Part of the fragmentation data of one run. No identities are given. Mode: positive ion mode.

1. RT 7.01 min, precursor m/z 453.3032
453.302 999
451.295 12
450.795 44
450.293 64
387.187 5
385.187 25
277.101 5
233.074 17
207.060 5
133.088 25
102.068 5
89.062 25
85.102 6

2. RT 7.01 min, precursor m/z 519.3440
519.343 999
517.382 358
516.333 31

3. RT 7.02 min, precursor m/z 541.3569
541.356 999
539.344 8
538.847 16
538.349 18
133.089 15

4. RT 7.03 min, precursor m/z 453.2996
453.298 999
451.286 13
450.790 46
450.290 62
428.286 8
353.200 6
277.097 8
259.087 7
251.088 7
251.057 15
233.076 12
189.046 10
133.089 30
124.081 7
89.062 34
85.104 9
73.031 7
71.088 6

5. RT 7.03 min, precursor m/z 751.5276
751.527 999
749.509 10

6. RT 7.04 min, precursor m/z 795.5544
795.554 999
793.535 6

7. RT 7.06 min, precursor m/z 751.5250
751.525 999
749.509 5

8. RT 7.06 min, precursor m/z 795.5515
795.552 999

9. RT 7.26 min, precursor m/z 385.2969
385.297 999
362.238 133
355.221 53
277.100 107
251.085 80
233.073 160
207.054 75
189.044 112
145.018 89

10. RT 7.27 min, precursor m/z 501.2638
501.263 999
498.326 47
446.205 60
445.200 312
428.191 37
427.189 99
401.212 71
400.200 30
399.194 112
389.137 35
371.127 179
345.148 57
343.133 63
327.136 28
315.062 28
271.074 34
215.047 245
158.985 37

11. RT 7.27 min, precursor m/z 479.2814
477.322 93
476.315 64
349.144 57
293.082 81
275.070 65
237.017 75
220.012 81
219.007 999
200.996 130
193.065 62
191.012 177
173.001 67
147.022 53
137.001 479

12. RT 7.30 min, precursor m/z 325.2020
325.202 999
270.141 9
269.138 112
110.977 8

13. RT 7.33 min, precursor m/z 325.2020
325.204 999
186.223 270
171.118 143

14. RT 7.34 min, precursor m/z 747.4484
447.245 50
446.240 336
445.237 999
389.174 84
315.100 50

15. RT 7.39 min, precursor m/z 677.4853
677.486 999
675.470 11
675.397 8
619.439 21
366.144 8
365.141 24
355.285 5
337.107 13
184.077 6

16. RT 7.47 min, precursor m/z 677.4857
677.485 999
675.461 12
675.396 7
674.419 5
366.147 15
365.140 63
355.286 5
338.126 6
337.107 27
285.157 5

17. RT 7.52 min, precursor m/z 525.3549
525.354 999
522.355 12
509.418 8
487.293 15
431.240 33
387.247 15
376.181 34
375.174 145
319.115 52
263.048 15
133.087 23
123.044 9
89.062 12

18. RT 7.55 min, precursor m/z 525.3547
525.354 999
523.324 30
522.598 23
522.344 29
481.325 19
432.240 20
431.238 70
377.178 24
376.179 38
375.176 462
327.206 29
319.112 148
273.183 20
263.051 67
133.088 84
89.060 124

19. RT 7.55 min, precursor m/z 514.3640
514.360 223
512.385 107
512.296 286
511.843 296
511.284 999
505.336 135
458.333 117
457.328 200
447.294 198
443.340 107
441.293 95
400.291 228
399.290 755
397.274 104
389.255 158
313.200 106
117.092 157
115.079 110

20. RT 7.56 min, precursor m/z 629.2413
629.241 999
627.456 23
627.409 24
626.672 19
626.342 35
626.016 22
544.233 14
531.262 47
508.208 29
507.203 131
449.162 17
411.130 14
410.134 85
409.129 317
385.159 23
262.115 51
261.112 326
189.019 19

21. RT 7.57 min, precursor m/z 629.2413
629.240 999
627.386 24
626.393 14
626.349 19
532.272 17
531.267 27
508.207 52
507.203 136
411.138 14
410.135 82
409.129 329
385.173 21
287.090 23
262.116 47
261.112 320
189.016 29
163.078 19

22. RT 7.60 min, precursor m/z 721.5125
721.513 999
719.493 19
719.397 12
719.054 10
717.944 12
631.399 10
531.263 10
509.281 21
407.192 14
337.109 15
233.082 18

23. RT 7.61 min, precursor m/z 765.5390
765.538 999
763.510 22
762.501 41
532.269 27
509.283 20
449.256 43
375.175 27
337.107 98
133.086 23

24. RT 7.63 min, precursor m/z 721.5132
721.512 999
719.510 18
719.461 27
532.270 18
531.259 13
233.082 18

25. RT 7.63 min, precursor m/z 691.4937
691.496 999
689.474 51
689.423 21
689.364 13
688.485 17
237.112 16
227.130 14
81.034 14

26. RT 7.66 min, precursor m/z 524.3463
524.345 999
522.316 49
521.360 80
431.237 76
375.174 149
319.111 45
133.087 42
89.059 39

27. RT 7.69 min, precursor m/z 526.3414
526.343 203
524.346 999
523.360 76
432.241 51
375.176 197
320.118 50
319.111 48
133.091 52

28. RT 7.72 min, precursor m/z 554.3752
554.374 999
551.628 6
510.281 12

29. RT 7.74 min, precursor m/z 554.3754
554.375 999
551.859 8
551.638 14
551.393 7
551.351 13
517.332 17
510.283 10

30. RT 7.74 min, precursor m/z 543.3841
541.388 264
540.365 240
505.345 264
447.292 611
429.293 245
390.261 223
389.257 999
331.213 479
313.199 587
255.153 217
233.177 180
175.135 355
118.095 175
117.093 843
115.076 173
87.045 184

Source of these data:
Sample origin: Homo sapiens
Instrument: maXis
Material: rectal swab
Clinical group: pregnant
Method: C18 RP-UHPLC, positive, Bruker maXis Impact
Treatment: after probiotic supplement
Project: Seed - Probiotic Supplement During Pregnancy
